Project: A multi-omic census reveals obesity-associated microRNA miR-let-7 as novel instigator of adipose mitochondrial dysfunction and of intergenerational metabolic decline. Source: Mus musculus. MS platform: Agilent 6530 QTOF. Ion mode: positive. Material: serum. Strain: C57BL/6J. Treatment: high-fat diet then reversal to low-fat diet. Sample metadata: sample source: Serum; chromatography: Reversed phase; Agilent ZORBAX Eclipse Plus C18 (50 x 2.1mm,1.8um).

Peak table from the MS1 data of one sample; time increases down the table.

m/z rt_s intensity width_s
366.132 118 1.2e3 3
87.176 118 1.1e3 3
329.144 118 8.7e2 2
449.212 118 7.5e2 2
418.249 118 1.8e3 3
317.115 118 1.3e3 2
363.124 118 1.2e3 3
470.191 118 1.0e3 2
447.200 118 9.4e2 2
221.998 118 8.0e2 4
156.042 118 1.4e3 4
448.211 118 1.4e3 2
440.231 118 1.3e3 2
285.174 118 8.0e2 2
413.104 118 7.4e2 2
397.060 118 6.8e2 3
333.160 119 1.0e3 3
223.994 119 7.6e2 4
419.316 119 7.6e2 2
364.123 119 7.1e2 4
251.064 120 2.2e3 3
117.054 120 1.9e3 3
99.044 120 1.1e3 4
193.097 120 1.9e3 3
504.260 120 1.6e3 3
252.636 120 1.2e3 2
113.036 120 3.0e3 3
231.170 120 7.4e2 5
147.074 121 1.3e3 3
130.047 121 9.1e2 3
316.137 121 1.9e3 5
142.964 121 1.2e3 3
428.080 121 1.2e3 3
314.131 122 1.5e3 2
234.133 122 1.1e3 1
180.988 122 7.6e2 10
124.089 122 6.7e2 2
174.123 122 9.2e2 3
694.142 122 7.1e2 17
184.989 122 8.4e2 4
276.143 123 3.7e3 10
136.055 123 2.7e3 7
223.069 123 2.2e3 3
196.096 123 1.3e3 4
167.012 123 1.2e3 9
128.068 123 7.5e2 4
186.075 123 1.8e3 4
130.047 123 1.2e3 5
154.969 123 1.1e3 6
171.993 123 7.7e2 5
130.966 123 8.5e2 10
441.295 124 8.7e2 5
147.076 124 1.5e3 8
127.037 124 1.2e3 7
139.963 124 1.1e3 7
442.094 124 7.4e2 3
149.020 124 1.4e3 3
151.037 124 7.6e2 9
313.041 125 2.7e3 3
329.009 125 1.9e3 3
299.053 125 1.5e3 2
335.027 125 1.4e3 3
87.045 125 1.2e3 4
189.007 125 8.9e2 2
273.156 125 2.4e3 4
339.157 125 1.1e3 2
320.051 125 9.2e2 2
185.038 125 9.1e2 4
274.128 125 2.2e3 3
419.314 125 8.4e2 14
197.998 125 6.7e2 9
142.959 126 1.2e3 8
203.974 126 6.8e2 2
145.048 126 1.8e3 32
289.069 126 1.7e3 2
322.053 126 1.4e3 2
311.048 126 1.3e3 3
223.990 126 1.1e3 7
191.023 126 9.3e2 3
285.101 127 2.7e3 3
156.051 127 8.7e2 2
159.965 127 8.5e2 7
109.077 127 7.9e2 7
147.109 127 1.1e3 9
124.085 127 1.1e3 5
123.058 127 7.8e2 7
96.962 127 7.7e2 9
116.070 127 1.2e3 6
162.111 127 1.1e3 16
574.164 127 8.5e2 3
443.130 128 2.1e3 2
194.117 128 8.0e2 5
183.983 128 7.5e2 3
90.009 128 7.2e2 10
511.176 128 1.1e3 3
537.167 128 9.4e2 2
369.016 128 7.7e2 3
374.165 128 7.0e2 4
408.149 128 3.1e3 3
154.971 128 1.1e3 2
575.130 128 1.0e3 3
309.046 128 9.0e2 4
367.149 128 9.0e2 3
85.028 128 7.4e2 4
404.128 129 2.7e3 4
207.984 129 7.5e2 6
224.129 129 1.0e3 9
308.048 129 9.6e2 4
389.132 129 8.8e2 3
130.085 129 8.2e2 3
234.133 130 1.5e3 4
159.971 130 8.7e2 3
154.970 131 1.5e3 3
164.074 131 2.9e3 3
147.047 131 1.9e3 2
130.044 131 1.0e3 10
194.118 131 8.7e2 8
130.966 132 1.2e3 14
60.048 132 7.5e2 4
149.986 132 7.6e2 8
183.986 132 9.7e2 10
154.068 132 7.6e2 3
151.035 133 9.4e2 13
130.085 133 7.5e2 4
441.296 133 7.4e2 5
140.964 133 7.0e2 5
326.089 133 6.7e2 2
167.013 133 1.8e3 31
124.086 133 1.2e3 23
152.028 133 9.6e2 4
199.999 133 8.2e2 2
128.071 133 8.1e2 4
149.019 133 2.8e3 3
181.988 133 1.0e3 3
224.996 133 1.0e3 4
184.025 133 6.7e2 4
216.045 134 1.7e3 4
139.966 134 1.1e3 3
188.050 134 1.3e3 3
127.038 134 1.1e3 6
174.955 134 1.1e3 8
69.033 134 8.7e2 2
133.927 134 8.7e2 20
199.993 134 8.4e2 5
203.052 134 1.5e3 8
85.029 134 8.3e2 6
222.082 135 1.9e3 3
240.119 135 8.9e2 4
269.093 135 7.2e2 2
223.987 135 1.2e3 2
147.075 135 1.1e3 16
240.122 136 1.1e3 3
159.063 136 1.0e3 3
224.125 136 8.2e2 3
185.035 136 6.9e2 7
236.938 136 6.8e2 6
207.984 136 9.9e2 10
194.116 137 8.6e2 6
159.969 137 7.8e2 2
60.047 137 7.7e2 8
234.950 137 7.1e2 3
156.046 137 1.4e3 8
260.147 137 9.8e2 2
152.024 137 8.1e2 3
178.122 137 1.4e3 25
157.083 138 2.1e3 3
174.952 138 9.2e2 3
117.090 138 1.5e3 3
235.025 138 6.8e2 2
135.101 138 3.6e3 3
291.067 138 8.4e2 4
154.967 139 1.2e3 2
81.070 139 9.9e2 2
142.964 139 8.1e2 7
197.999 139 7.5e2 8
464.080 139 2.6e3 5
139.963 139 1.2e3 5
207.987 139 8.6e2 5
419.319 139 7.9e2 2
172.098 139 7.2e2 3
217.089 139 1.2e3 1
146.075 139 9.5e2 15
330.163 139 9.3e2 2
386.127 139 7.7e2 3
115.527 139 7.7e2 3
215.138 139 7.6e2 2
182.080 139 7.3e2 3
172.094 139 7.3e2 3
243.133 140 2.5e3 3
195.994 140 1.1e3 21
186.076 140 9.1e2 15
465.083 140 7.1e2 5
138.964 140 7.0e2 5
221.092 140 2.5e3 4
128.071 140 8.5e2 5
924.015 141 1.8e3 32
90.008 141 9.2e2 2
123.060 141 8.4e2 2
419.311 141 8.2e2 5
222.101 141 7.5e2 3
